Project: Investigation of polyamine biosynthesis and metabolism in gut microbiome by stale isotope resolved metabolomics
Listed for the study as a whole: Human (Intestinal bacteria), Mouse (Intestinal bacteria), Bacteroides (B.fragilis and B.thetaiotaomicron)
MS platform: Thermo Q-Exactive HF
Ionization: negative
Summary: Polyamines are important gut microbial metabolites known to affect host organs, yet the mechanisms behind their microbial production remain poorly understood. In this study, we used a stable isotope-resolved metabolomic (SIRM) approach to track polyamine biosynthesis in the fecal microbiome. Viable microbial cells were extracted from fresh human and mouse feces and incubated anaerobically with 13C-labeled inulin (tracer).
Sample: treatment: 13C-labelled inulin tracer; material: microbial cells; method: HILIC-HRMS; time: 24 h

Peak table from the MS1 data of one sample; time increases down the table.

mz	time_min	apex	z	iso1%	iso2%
502.7708	4.07	4.7e5	-	-	-
332.6669	4.07	4.5e5	-	-	-
451.7135	4.08	6.2e5	-	-	-
179.0551	4.09	1.3e6	-	-	-
150.0567	4.09	1.0e6	-	-	-
176.0449	4.09	1.0e6	-	-	-
177.0483	4.09	5.0e5	-	-	-
60.9910	4.10	1.7e7	-	-	-
375.1749	4.10	9.1e5	-	-	-
65.0124	4.11	5.3e6	1	4	-
87.0065	4.12	1.6e7	-	-	-
76.0373	4.12	1.5e7	1	2	-
146.0434	4.12	1.4e7	1	7	8
89.0221	4.12	4.6e6	-	-	-
144.0277	4.12	3.1e6	-	-	-
133.0482	4.12	2.7e6	1	6	-
121.0271	4.12	2.4e6	-	-	-
110.9556	4.12	1.9e6	-	-	-
150.0568	4.12	1.8e6	1	18	-
59.0118	4.12	1.7e6	-	-	-
91.0198	4.12	1.6e6	-	-	-
71.0117	4.12	1.3e6	-	-	-
132.0051	4.12	8.5e5	-	-	-
130.0485	4.12	8.4e5	-	-	-
116.0151	4.12	7.7e5	-	-	-
104.0231	4.12	7.2e5	-	-	-
132.0152	4.12	7.1e5	-	-	-
132.0512	4.12	6.9e5	-	-	-
192.0311	4.12	5.5e5	-	-	-
131.0883	4.12	5.4e5	-	-	-
255.6302	4.12	5.2e5	-	-	-
131.9709	4.12	5.2e5	-	-	-
92.9451	4.12	4.7e5	-	-	-
102.9836	4.12	4.5e5	-	-	-
128.0329	4.12	3.0e6	-	-	-
203.1012	4.12	2.0e6	1	12	-
208.0535	4.12	1.3e6	-	-	-
456.5393	4.12	1.1e6	3	55	-
165.0384	4.12	1.1e6	-	-	-
219.0745	4.12	1.0e6	1	12	-
274.1094	4.12	8.5e5	-	-	-
206.0468	4.12	7.4e5	-	-	-
218.1009	4.12	7.3e5	-	-	-
174.0535	4.12	6.7e5	-	-	-
358.1954	4.12	6.1e5	-	-	-
291.0963	4.12	5.9e5	-	-	-
143.1053	4.12	5.4e5	-	-	-
142.0485	4.12	5.1e5	-	-	-
685.3130	4.12	5.1e5	2	94	-
281.1117	4.12	4.9e5	-	-	-
270.6174	4.12	4.9e5	-	-	-
132.0060	4.12	4.9e5	-	-	-
73.0273	4.15	2.0e7	-	-	-
110.9734	4.15	3.9e6	-	-	-
89.0221	4.16	4.2e6	-	-	-
68.9936	4.16	1.2e6	-	-	-
130.0638	4.16	5.5e5	1	9	-
111.0176	4.17	3.5e6	-	-	-
61.9863	4.19	4.1e6	-	-	-
110.9556	4.19	3.1e6	1	3	11
76.0373	4.19	2.8e6	-	-	-
91.0197	4.19	2.0e6	-	-	-
68.9936	4.19	1.9e6	-	-	-
115.0740	4.19	1.4e6	-	-	-
93.0323	4.19	6.7e5	-	-	-
199.0699	4.19	3.0e6	-	-	-
128.0329	4.19	3.0e6	-	-	-
89.0221	4.20	1.2e7	-	-	-
128.0329	4.21	2.5e6	-	-	-
301.1491	4.21	1.3e6	-	-	-
111.0176	4.22	7.2e6	1	5	3
91.0197	4.22	1.2e6	-	-	-
89.0221	4.23	1.7e7	-	-	-
132.0100	4.24	1.7e6	-	-	-
101.0584	4.24	1.8e6	-	-	-
115.0740	4.24	1.2e6	-	-	-
110.9556	4.24	9.8e5	-	-	-
94.9607	4.24	6.5e5	-	-	-
89.0221	4.25	2.4e7	1	4	6
128.0329	4.25	2.8e6	-	-	-
134.0447	4.27	3.5e6	1	17	-
173.0906	4.27	2.7e6	-	-	-
65.0124	4.29	3.5e6	-	-	-
230.1121	4.29	1.1e6	1	11	10
266.0870	4.29	7.4e5	1	12	10
309.0926	4.29	5.8e5	1	17	10
251.1123	4.29	5.8e5	1	13	-
136.0515	4.29	5.8e5	-	-	-
61.9863	4.30	3.1e6	-	-	-
68.9936	4.30	1.5e6	-	-	-
89.0221	4.30	2.2e7	-	-	-
145.9892	4.30	7.4e5	-	-	-
128.0329	4.31	3.5e6	-	-	-
101.0584	4.32	1.6e6	-	-	-
132.0100	4.32	5.0e5	-	-	-
61.9863	4.33	3.1e6	-	-	-
278.6329	4.33	7.5e5	-	-	-
134.0447	4.33	3.3e6	-	-	-
229.0804	4.33	1.1e6	-	-	-
162.0205	4.33	7.8e5	-	-	-
